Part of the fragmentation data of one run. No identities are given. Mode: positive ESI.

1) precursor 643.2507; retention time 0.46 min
321.104:0.04
330.107:0.08
523.195:0.03
643.242:1.00

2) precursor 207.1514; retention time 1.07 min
72.080:0.06
84.958:0.03
91.054:1.00
104.960:0.05
105.033:0.03
107.048:0.04
115.056:0.07
118.064:0.15
119.066:0.03
130.063:0.06
132.044:0.12
132.082:0.04
143.072:0.09
144.077:0.08
178.048:0.03
179.054:0.04

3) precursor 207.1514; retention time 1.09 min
65.037:0.07
72.082:0.03
84.958:0.06
91.054:1.00
92.057:0.11
114.916:0.03
115.052:0.03
118.065:0.09
132.044:0.14
133.082:0.03
143.069:0.04
176.981:0.04

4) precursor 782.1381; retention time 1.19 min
144.080:1.00
145.083:0.14
161.105:0.27
162.107:0.03
622.027:0.22

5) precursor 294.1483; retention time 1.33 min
70.064:0.27
86.095:0.09
103.053:0.07
110.072:0.06
112.087:0.06
120.080:1.00
121.081:0.12
129.067:0.07
136.075:0.15
151.057:0.08
157.109:0.16
166.084:0.08
168.156:0.08
169.134:0.05
170.053:0.05
189.061:0.06
196.146:0.07
211.155:0.09
221.144:0.06
228.182:0.11

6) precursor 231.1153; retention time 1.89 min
74.024:0.07
84.959:0.06
115.053:0.08
117.059:0.11
118.064:0.22
119.068:0.06
130.066:0.24
140.913:0.04
141.070:0.05
142.065:0.08
143.071:1.00
144.079:0.19
146.058:0.06
154.066:0.09
155.062:0.05
156.080:0.22
157.086:0.09
158.095:0.65
159.102:0.05
167.074:0.21
168.079:0.51
169.082:0.11

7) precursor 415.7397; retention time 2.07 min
72.080:0.52
84.080:0.24
86.096:0.39
129.103:0.46
130.107:0.16
141.101:0.14
157.097:0.40
169.097:0.19
185.091:0.31
185.165:1.00
186.168:0.13
213.159:0.61
226.117:0.16
244.128:0.24
248.160:0.12
256.127:0.13
266.140:0.16
284.123:0.43
285.125:0.12
363.188:0.25
371.156:0.20
412.218:0.29

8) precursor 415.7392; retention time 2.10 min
70.064:0.21
72.081:0.35
86.096:0.57
129.103:0.56
157.097:0.20
169.098:0.21
185.091:0.15
185.165:1.00
186.164:0.12
201.121:0.10
213.159:0.31
226.122:0.14
238.117:0.09
244.129:0.29
248.159:0.21
256.129:0.16
266.139:0.25
284.126:0.30
297.157:0.15
363.184:0.23
371.155:0.33
412.222:0.14

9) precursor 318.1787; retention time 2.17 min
84.080:0.16
86.096:0.13
110.072:0.34
128.107:0.12
130.086:0.26
147.113:0.09
164.118:0.13
166.060:0.26
173.129:0.12
199.105:0.12
220.110:0.15
223.151:0.15
231.075:0.21
233.140:0.13
237.136:0.26
251.151:0.14
258.141:0.14
259.120:0.17
277.130:1.00
278.131:0.14
284.112:0.21
302.125:0.40

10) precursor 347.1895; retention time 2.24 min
70.064:0.25
72.082:0.09
84.081:0.29
86.096:0.10
110.071:0.35
129.101:1.00
136.072:0.08
141.100:0.12
166.060:0.31
169.136:0.08
171.113:0.07
173.126:0.07
178.136:0.09
186.121:0.14
209.140:0.15
220.108:0.18
237.133:0.63
240.131:0.15
251.148:0.16
290.171:0.08
311.160:0.08
336.169:0.06

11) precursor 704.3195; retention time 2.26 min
171.075:0.13
173.053:0.09
231.098:1.00
258.143:0.13
274.139:0.08
287.146:0.08
332.148:0.12
343.126:0.12
355.154:0.17
361.135:0.09
383.150:0.11
384.166:0.13
419.174:0.08
420.202:0.07
439.189:0.07
456.209:0.22
457.207:0.08
474.228:0.12
475.217:0.09
644.008:0.34
668.285:0.12
701.288:0.15

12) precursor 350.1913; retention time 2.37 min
72.079:0.06
74.060:0.08
86.097:0.19
101.071:0.12
110.070:0.46
120.079:0.06
129.102:0.12
142.121:0.05
156.077:1.00
166.065:0.06
169.131:0.07
171.072:0.07
187.145:0.60
188.147:0.08
189.082:0.07
190.094:0.06
217.083:0.09
251.147:0.06
267.142:0.07
269.163:0.14
282.904:0.06
312.157:0.09

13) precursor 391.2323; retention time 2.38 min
70.064:0.81
72.080:0.92
84.080:0.40
86.096:1.00
129.102:0.85
130.086:0.29
141.101:0.27
147.112:0.35
157.098:0.36
169.096:0.24
173.128:0.16
185.091:0.33
185.165:0.49
186.124:0.14
207.112:0.13
216.097:0.32
226.120:0.16
244.129:0.17
283.137:0.13
284.124:0.27
315.165:0.16
360.223:0.27

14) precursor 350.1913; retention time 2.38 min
84.042:0.07
86.096:0.20
100.076:0.05
101.070:0.18
102.054:0.07
110.071:0.38
129.102:0.08
142.122:0.09
143.116:0.08
156.076:1.00
169.132:0.06
171.113:0.05
178.132:0.06
187.144:0.56
189.086:0.15
194.098:0.04
215.138:0.09
217.082:0.07
237.135:0.04
251.148:0.04
269.159:0.08
312.152:0.05

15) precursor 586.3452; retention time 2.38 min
84.081:0.06
143.074:0.06
147.111:0.06
157.096:0.06
185.167:0.41
186.174:0.10
213.160:0.25
300.186:0.12
411.207:0.07
436.747:0.31
437.248:0.21
437.747:0.07
471.251:0.21
471.759:0.09
480.262:0.25
480.762:0.18
481.772:0.06
487.129:0.06
536.808:0.06
558.045:0.07
572.318:0.05
586.338:1.00

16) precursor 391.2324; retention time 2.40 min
70.064:0.66
72.080:0.66
84.081:0.23
86.096:1.00
129.102:0.85
130.086:0.29
141.101:0.41
147.113:0.48
157.097:0.38
169.096:0.21
173.128:0.16
185.089:0.23
185.165:0.70
186.169:0.17
201.123:0.20
207.113:0.28
209.092:0.15
213.158:0.17
216.097:0.26
244.132:0.19
284.125:0.29
297.157:0.15

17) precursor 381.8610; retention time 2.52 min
70.029:0.06
70.066:0.07
72.082:0.10
84.079:0.09
86.095:0.09
110.070:1.00
112.089:0.09
116.071:0.09
117.065:0.19
120.080:0.19
121.083:0.06
127.050:0.12
140.067:0.10
145.060:0.06
156.076:0.90
157.079:0.09
172.069:0.06
203.116:0.06
227.103:0.07
255.147:0.09
287.149:0.11
366.171:0.06

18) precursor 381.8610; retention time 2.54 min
70.063:0.13
72.080:0.11
86.096:0.12
95.059:0.09
110.070:0.88
111.073:0.09
112.086:0.08
115.084:0.08
117.064:0.14
120.081:0.22
127.049:0.15
129.101:0.09
144.077:0.08
145.060:0.10
156.076:1.00
173.128:0.16
199.107:0.08
221.128:0.10
227.105:0.09
237.134:0.09
255.146:0.17
287.149:0.21

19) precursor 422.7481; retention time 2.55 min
70.065:0.17
72.081:0.38
86.096:0.56
129.102:0.62
157.095:0.18
173.127:0.12
185.092:0.27
185.164:1.00
186.168:0.10
201.123:0.13
209.090:0.12
213.159:0.26
226.120:0.20
244.128:0.13
262.172:0.15
273.148:0.09
284.126:0.23
285.130:0.09
359.190:0.09
371.155:0.17
377.203:0.09
412.216:0.22

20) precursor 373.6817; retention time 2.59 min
58.959:0.04
72.079:0.03
84.045:0.03
86.097:0.06
103.053:0.04
110.071:0.15
120.080:1.00
121.083:0.09
129.100:0.09
156.076:0.39
192.073:0.04
202.020:0.03
203.065:0.12
207.111:0.05
209.102:0.08
223.029:0.11
224.025:0.04
224.067:0.03
227.110:0.14
241.036:0.06
260.091:0.08
345.181:0.04

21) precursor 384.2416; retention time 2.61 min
70.065:0.27
84.080:0.13
86.095:0.81
102.053:0.12
110.071:0.22
129.103:0.15
147.111:0.12
156.077:0.15
157.136:0.28
173.093:0.10
173.129:0.10
179.071:0.21
201.087:0.25
214.072:0.09
215.138:0.13
226.154:0.22
244.166:0.64
245.165:0.12
314.170:0.16
341.220:1.00
342.231:0.20
346.140:0.09

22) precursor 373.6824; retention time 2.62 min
70.065:0.05
86.096:0.08
107.050:0.06
110.071:0.25
116.068:0.06
120.080:1.00
129.104:0.05
132.101:0.05
156.077:0.37
162.091:0.07
182.083:0.06
203.067:0.15
205.017:0.19
207.113:0.05
223.027:0.20
224.032:0.07
227.019:0.05
227.112:0.16
241.038:0.30
259.050:0.06
260.086:0.15
297.989:0.09

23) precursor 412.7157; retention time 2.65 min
70.064:0.45
84.044:0.20
102.054:0.28
110.070:0.16
130.049:0.45
136.076:0.12
148.061:0.48
166.061:0.39
199.107:0.09
201.121:0.14
209.142:0.11
220.109:0.33
237.134:1.00
238.135:0.16
251.149:0.17
259.093:0.11
279.142:0.12
350.217:0.49
351.218:0.10
352.198:0.19
380.192:0.19
381.190:0.10

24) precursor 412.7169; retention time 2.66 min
70.064:0.39
84.045:0.11
86.094:0.12
102.054:0.17
110.070:0.18
129.103:0.15
130.048:0.26
148.060:0.79
166.061:0.19
201.124:0.17
209.139:0.16
220.106:0.19
237.134:1.00
238.136:0.19
251.149:0.25
259.089:0.12
336.172:0.09
350.218:0.44
351.223:0.12
356.144:0.09
374.154:0.09
380.193:0.18

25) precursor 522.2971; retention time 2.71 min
86.096:0.24
185.091:0.09
185.163:1.00
186.165:0.07
201.121:0.09
213.160:0.60
214.162:0.06
284.124:0.07
300.191:0.37
371.156:0.09
372.698:0.46
373.197:0.20
412.215:0.17
416.212:0.21
416.715:0.09
461.269:0.05
463.751:0.06
465.190:0.11
465.700:0.06
499.252:0.05
513.262:0.09
514.199:0.05

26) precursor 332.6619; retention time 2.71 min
70.065:0.14
72.080:0.16
74.060:0.19
84.044:0.10
86.096:0.10
101.070:0.08
110.071:0.45
120.080:0.19
128.105:0.17
132.101:0.16
136.075:0.69
137.080:0.09
156.076:1.00
157.080:0.08
173.128:0.23
174.088:0.10
192.101:0.16
201.121:0.09
233.150:0.32
235.119:0.30
237.123:0.34
253.129:0.45

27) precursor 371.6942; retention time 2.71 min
70.064:0.07
84.082:0.08
86.095:0.19
87.055:0.07
110.071:0.28
116.070:0.04
119.083:0.04
120.084:0.10
129.101:0.23
131.082:0.47
156.076:1.00
157.132:0.15
159.077:0.09
173.130:0.05
183.112:0.05
217.133:0.05
227.135:0.05
269.159:0.20
270.163:0.06
316.175:0.04
353.155:0.05
369.172:0.06

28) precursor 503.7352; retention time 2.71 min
70.064:0.24
86.095:0.09
101.071:0.14
136.075:0.13
201.123:0.64
203.102:1.00
204.107:0.07
215.135:0.08
229.119:0.23
230.117:0.08
247.106:0.07
269.129:0.12
272.125:0.09
290.134:0.19
315.134:0.77
343.143:0.08
357.177:0.31
433.171:0.08
461.173:0.12
478.191:0.10
488.218:0.07
501.176:0.11

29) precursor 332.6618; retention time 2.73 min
70.065:0.12
72.080:0.04
74.059:0.16
84.045:0.06
86.095:0.05
101.071:0.06
110.070:0.38
120.080:0.15
128.107:0.05
135.068:0.06
136.075:0.54
156.076:1.00
157.077:0.05
173.128:0.09
174.089:0.08
192.102:0.09
217.133:0.05
233.149:0.08
235.119:0.29
237.123:0.39
238.125:0.05
253.130:0.39

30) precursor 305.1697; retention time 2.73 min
84.043:0.04
84.080:0.34
86.095:0.21
87.053:0.05
101.106:0.04
110.070:0.05
120.081:0.08
128.105:0.08
129.102:1.00
130.104:0.06
136.073:0.04
155.117:0.04
173.128:0.39
174.133:0.05
184.106:0.10
209.092:0.26
226.118:0.18
227.098:0.04
244.129:0.16
262.142:0.07
277.162:0.04
294.182:0.08

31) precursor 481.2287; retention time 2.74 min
86.097:0.05
110.072:0.08
120.080:1.00
121.082:0.10
130.050:0.17
143.118:0.04
147.076:0.22
175.088:0.04
191.121:0.04
195.091:0.05
201.085:0.04
217.097:0.06
218.113:0.07
225.100:0.06
235.108:0.26
236.113:0.06
263.100:0.16
282.120:0.06
299.141:0.05
310.108:0.04
329.148:0.05
445.201:0.04

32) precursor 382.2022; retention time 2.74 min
70.066:0.15
84.081:0.16
86.097:0.17
91.053:0.10
102.053:0.07
110.072:0.06
120.078:0.07
121.065:0.09
129.102:0.12
133.064:0.09
135.067:0.10
136.075:1.00
137.076:0.09
147.112:0.06
160.077:0.20
173.092:0.11
178.085:0.37
223.106:0.54
241.050:0.06
244.163:0.07
268.172:0.06
341.217:0.06

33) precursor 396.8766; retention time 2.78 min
72.080:0.05
84.045:0.09
84.080:0.08
86.096:0.04
101.070:0.05
103.053:0.09
110.071:0.21
120.080:1.00
121.084:0.14
129.101:0.09
130.086:0.10
147.112:0.04
197.101:0.04
200.099:0.05
201.124:0.15
202.128:0.05
217.097:0.05
225.098:0.11
229.116:0.04
237.124:0.05
353.161:0.04
363.700:0.04

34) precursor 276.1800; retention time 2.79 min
70.065:0.27
72.080:0.11
84.080:0.67
85.083:0.08
86.097:0.20
95.058:0.05
103.056:0.04
111.075:0.04
120.080:1.00
124.091:0.04
127.087:0.07
140.083:0.04
169.134:0.07
175.120:0.05
190.089:0.04
197.163:0.08
211.148:0.05
236.139:0.04
239.147:0.04
253.166:0.29
254.171:0.05
270.190:0.14

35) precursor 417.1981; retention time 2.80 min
70.064:0.04
86.096:0.05
103.055:0.05
110.071:0.20
120.080:1.00
121.083:0.10
179.092:0.03
195.088:0.08
197.102:0.06
201.122:0.05
215.139:0.03
217.097:0.09
225.097:0.11
235.106:0.08
247.104:0.02
263.099:0.03
264.112:0.03
282.119:0.04
338.182:0.03
353.155:0.04
371.167:0.12
395.200:0.02

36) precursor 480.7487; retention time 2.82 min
70.064:0.34
84.080:0.14
129.101:0.22
130.064:0.06
132.079:0.10
136.075:0.14
137.079:0.09
169.130:0.06
171.148:0.09
187.085:0.12
199.145:0.07
200.150:0.08
215.138:1.00
216.142:0.17
230.129:0.11
258.122:0.09
279.133:0.15
280.134:0.12
361.133:0.06
402.202:0.05
461.239:0.07
471.214:0.09

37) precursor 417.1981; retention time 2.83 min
84.079:0.09
103.053:0.07
110.072:0.26
120.079:1.00
121.083:0.19
129.101:0.16
157.140:0.07
162.090:0.07
173.128:0.05
195.087:0.14
201.122:0.12
207.113:0.26
213.097:0.07
215.137:0.06
217.094:0.07
225.102:0.06
235.109:0.14
263.103:0.05
282.119:0.08
320.955:0.05
371.167:0.15
372.172:0.06

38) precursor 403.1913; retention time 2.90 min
72.080:0.15
84.046:0.05
84.080:0.09
86.096:0.19
112.088:0.04
120.079:0.17
128.062:0.04
136.079:0.04
151.073:0.08
163.998:0.04
165.018:1.00
166.019:0.07
183.027:0.14
188.075:0.04
191.032:0.05
196.127:0.05
199.083:0.04
241.144:0.05
273.074:0.04
315.088:0.14
316.091:0.08
394.138:0.04

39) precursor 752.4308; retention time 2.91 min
86.096:0.06
120.088:0.04
126.053:0.07
195.114:0.05
196.113:0.05
270.071:0.04
332.147:0.17
399.688:0.04
407.151:0.04
421.287:0.05
422.286:0.04
429.198:0.28
430.196:0.09
468.218:0.04
526.249:1.00
527.250:0.40
528.266:0.09
719.188:0.04
752.420:0.06

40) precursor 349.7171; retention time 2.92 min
70.064:0.33
84.081:0.13
86.095:0.23
110.070:0.12
112.084:0.07
116.069:0.08
118.086:0.10
120.080:0.18
129.103:0.20
140.078:0.08
156.100:0.07
183.147:0.07
185.103:0.11
211.140:0.07
215.139:0.23
234.068:0.08
253.164:1.00
254.166:0.15
270.194:0.31
299.216:0.10
309.234:0.07
341.267:0.15

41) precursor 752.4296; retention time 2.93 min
129.101:0.04
235.097:0.04
332.145:0.06
429.199:0.17
430.200:0.07
525.337:0.04
526.251:1.00
527.254:0.35
528.252:0.16
673.260:0.04
750.702:0.04

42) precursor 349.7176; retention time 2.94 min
70.064:0.70
72.081:0.20
86.096:0.27
112.086:0.07
113.071:0.08
115.086:0.12
129.101:0.17
132.079:0.10
152.069:0.06
159.089:0.14
170.060:0.16
179.116:0.06
185.104:0.12
211.150:0.11
215.103:0.07
215.138:0.26
253.165:1.00
254.167:0.19
270.191:0.54
271.193:0.08
299.218:0.09
341.264:0.13

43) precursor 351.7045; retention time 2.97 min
70.064:0.32
72.080:0.21
84.081:0.14
120.080:0.09
129.101:0.44
132.080:0.43
133.082:0.09
159.091:0.37
160.093:0.10
170.059:1.00
171.064:0.10
185.104:0.12
186.123:0.21
214.118:0.11
215.102:0.10
224.100:0.10
232.132:0.14
244.106:0.07
253.167:0.39
262.145:0.07
270.191:0.15
285.192:0.12

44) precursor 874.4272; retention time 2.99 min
86.096:0.05
213.087:0.06
284.125:0.12
285.127:0.03
286.140:0.08
343.124:0.05
383.192:0.04
401.203:1.00
402.207:0.22
428.212:0.03
438.199:0.05
456.207:0.15
474.218:0.07
502.250:0.11
553.263:0.05
589.283:0.05
614.276:0.16
615.278:0.04
739.331:0.03
757.334:0.10
758.336:0.06
838.390:0.04

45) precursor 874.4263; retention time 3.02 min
213.088:0.08
286.135:0.04
359.167:0.04
401.205:1.00
402.210:0.18
456.210:0.15
457.207:0.05
474.214:0.05
502.249:0.07
526.236:0.04
553.256:0.04
614.278:0.52
615.288:0.14
616.282:0.04
671.310:0.04
672.318:0.05
721.314:0.04
739.327:0.05
757.342:0.08
758.353:0.04
838.405:0.04
874.415:0.31

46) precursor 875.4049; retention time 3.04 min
234.128:0.05
262.119:0.09
282.142:0.06
359.169:0.14
383.198:0.07
401.206:0.06
428.204:0.05
473.024:0.05
525.231:0.05
543.235:0.05
596.261:0.08
597.259:0.07
614.278:1.00
615.281:0.51
616.290:0.07
629.334:0.04
644.037:0.05
655.295:0.10
671.305:0.08
804.320:0.08
858.374:0.04
873.474:0.10

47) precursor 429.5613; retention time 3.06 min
70.065:0.27
84.044:0.21
84.080:0.11
86.096:0.33
110.071:0.80
116.070:0.11
120.079:0.48
129.102:0.23
130.050:1.00
147.075:0.59
148.077:0.13
212.134:0.11
215.139:0.29
219.150:0.16
257.139:0.30
285.134:0.27
286.133:0.11
410.212:0.18
410.715:0.10
415.200:0.34
415.706:0.09
424.215:0.11

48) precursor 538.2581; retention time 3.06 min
70.064:0.07
86.095:0.13
120.081:1.00
129.101:0.11
132.101:0.15
136.076:0.08
156.075:0.08
173.055:0.09
189.123:0.32
207.109:0.20
215.141:0.08
217.095:0.12
221.094:0.08
240.133:0.12
242.083:0.07
260.091:0.11
261.096:0.08
286.137:0.15
304.155:0.10
327.171:0.10
332.124:0.14
391.194:0.11

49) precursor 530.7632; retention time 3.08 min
72.081:0.18
84.044:0.23
86.096:0.13
101.071:0.24
110.073:0.11
118.086:0.23
120.080:1.00
121.082:0.13
183.112:0.15
217.096:0.15
228.135:0.23
229.118:0.41
235.109:0.23
263.103:0.37
264.107:0.09
286.175:0.19
394.186:0.10
408.689:0.09
416.699:0.18
472.223:0.09
472.718:0.11
522.242:0.10

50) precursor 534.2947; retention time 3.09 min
70.064:0.08
72.078:0.09
84.044:0.11
84.080:0.09
86.096:0.16
101.072:0.10
110.072:0.16
118.086:0.07
120.080:1.00
121.083:0.19
141.102:0.10
183.111:0.07
195.090:0.10
215.136:0.08
217.097:0.10
225.100:0.09
229.120:0.13
264.104:0.09
265.110:0.09
277.123:0.07
282.120:0.16
422.178:0.07

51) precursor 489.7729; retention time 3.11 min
84.081:0.11
86.096:1.00
90.054:0.10
120.080:0.86
129.101:0.46
159.112:0.31
183.112:0.19
187.107:0.31
188.069:0.14
200.141:0.14
201.122:0.41
205.097:0.25
229.119:0.42
230.077:0.29
237.123:0.25
242.186:0.09
288.135:0.13
306.144:0.71
343.162:0.27
428.253:0.08
431.249:0.10
489.770:0.09

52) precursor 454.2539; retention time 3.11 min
84.080:0.14
86.096:1.00
87.099:0.08
120.080:0.33
129.101:0.57
132.082:0.08
136.074:0.07
166.087:0.31
183.112:0.14
187.087:0.09
200.138:0.13
201.123:0.36
229.120:0.21
230.078:0.43
242.186:0.08
246.125:0.14
322.175:0.08
339.196:0.09
343.160:0.22
413.247:0.09
434.241:0.08
452.251:0.32

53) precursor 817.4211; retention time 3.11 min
195.109:0.03
266.190:0.03
294.183:0.09
343.197:0.06
360.155:0.02
378.171:0.02
431.190:0.05
440.250:1.00
441.252:0.25
442.261:0.03
457.210:0.04
541.294:0.08
587.271:0.04
653.337:0.03
671.342:0.05

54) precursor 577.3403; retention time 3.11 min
84.081:0.48
129.102:1.00
156.075:0.26
159.112:0.26
185.163:0.47
187.106:0.49
213.156:0.23
244.105:0.27
247.113:0.48
263.136:0.25
284.124:0.29
334.142:0.26
407.199:0.24
426.211:0.28
432.187:0.27
449.232:0.27
471.765:0.29
520.788:0.26
533.822:0.24
563.329:0.46
568.335:0.31
568.829:0.85

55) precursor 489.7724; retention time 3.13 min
84.078:0.18
86.096:1.00
120.080:0.80
121.082:0.12
129.103:0.34
155.117:0.09
159.111:0.18
183.109:0.11
186.129:0.09
187.107:0.27
188.072:0.14
201.123:0.58
205.098:0.23
215.140:0.12
229.118:0.29
230.077:0.24
237.123:0.18
288.153:0.13
306.145:0.63
343.162:0.27
434.244:0.11
474.241:0.10

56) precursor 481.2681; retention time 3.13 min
70.064:0.01
84.080:0.01
86.096:0.03
102.054:0.01
110.071:0.16
120.080:0.02
121.082:0.01
129.099:0.01
150.058:0.01
156.077:0.03
174.131:0.01
176.099:0.01
183.111:0.03
205.095:0.01
223.155:0.02
267.069:0.01
269.159:0.02
320.169:0.02
348.168:0.03
349.166:0.01
479.265:0.02
481.262:1.00

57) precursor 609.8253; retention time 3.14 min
110.071:0.10
138.068:0.09
145.049:0.07
150.066:0.06
156.076:0.28
169.102:0.06
204.083:0.06
223.153:0.78
224.150:0.05
251.150:1.00
252.153:0.10
423.234:0.18
424.254:0.09
445.204:0.07
446.209:0.06
484.745:0.08
485.247:0.08
524.278:0.06
589.486:0.05
606.805:0.05
607.312:0.06
609.816:0.33

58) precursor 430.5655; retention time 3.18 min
74.059:0.13
110.071:0.30
120.080:0.94
141.100:0.16
156.076:1.00
157.080:0.14
166.060:0.18
169.097:0.35
181.108:0.21
209.103:0.98
212.121:0.21
233.152:0.15
255.146:0.37
261.138:0.11
268.166:0.11
298.140:0.23
322.187:0.79
323.191:0.20
326.180:0.17
376.197:0.19
423.234:0.54
424.238:0.17

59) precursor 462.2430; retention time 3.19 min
86.097:0.12
100.947:0.04
110.070:0.06
120.081:0.11
129.101:0.04
136.075:0.12
143.115:0.05
149.038:0.05
187.109:0.04
207.109:0.04
214.023:0.05
241.055:0.07
242.157:0.06
286.978:0.04
290.144:0.04
293.132:0.04
310.085:0.04
343.129:0.05
349.168:0.04
412.225:0.04
462.238:1.00

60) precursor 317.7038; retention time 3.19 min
84.080:0.30
86.094:0.08
110.065:0.05
120.080:1.00
121.083:0.19
129.101:0.18
130.105:0.06
131.049:0.05
140.145:0.04
141.102:0.05
155.117:0.11
158.928:0.04
166.086:0.26
181.024:0.04
183.149:0.06
194.100:0.04
200.179:0.07
202.087:0.06
210.157:0.05
211.148:0.06
244.132:0.04
271.215:0.10

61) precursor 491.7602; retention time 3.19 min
70.065:0.18
72.080:0.06
84.082:0.08
86.096:0.17
120.080:0.17
121.080:0.07
136.077:0.08
141.103:0.07
159.092:0.07
185.166:0.07
187.107:1.00
188.111:0.08
213.158:0.08
215.138:0.16
223.156:0.09
229.153:0.07
251.150:0.26
281.150:0.10
298.143:0.13
310.208:0.06
356.142:0.07
489.231:0.08

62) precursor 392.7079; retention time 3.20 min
70.064:0.07
84.043:0.14
102.054:0.17
110.071:0.11
120.081:1.00
121.083:0.11
166.060:0.08
166.086:0.53
169.096:0.06
181.108:0.19
192.076:0.14
209.103:0.91
210.105:0.10
223.156:0.06
231.111:0.10
261.135:0.06
277.119:0.11
298.141:0.06
304.176:0.07
322.187:0.55
323.189:0.11
376.197:0.19

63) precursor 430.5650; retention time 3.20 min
70.065:0.26
86.095:0.18
102.054:0.19
110.070:0.46
120.082:0.73
141.102:0.20
156.076:0.53
167.087:0.13
169.097:0.43
181.107:0.23
192.077:0.17
199.105:0.11
209.102:1.00
210.103:0.12
237.135:0.12
255.145:0.23
270.151:0.11
322.186:0.44
326.182:0.13
331.173:0.22
344.195:0.12
423.233:0.32

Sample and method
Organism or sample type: Homo sapiens
Instrument: maXis
Preparation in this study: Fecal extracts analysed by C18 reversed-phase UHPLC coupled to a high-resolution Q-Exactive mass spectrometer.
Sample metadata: material: feces; clinical group: Crohn's disease
Data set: IBD Severity Part 2 Human Samples
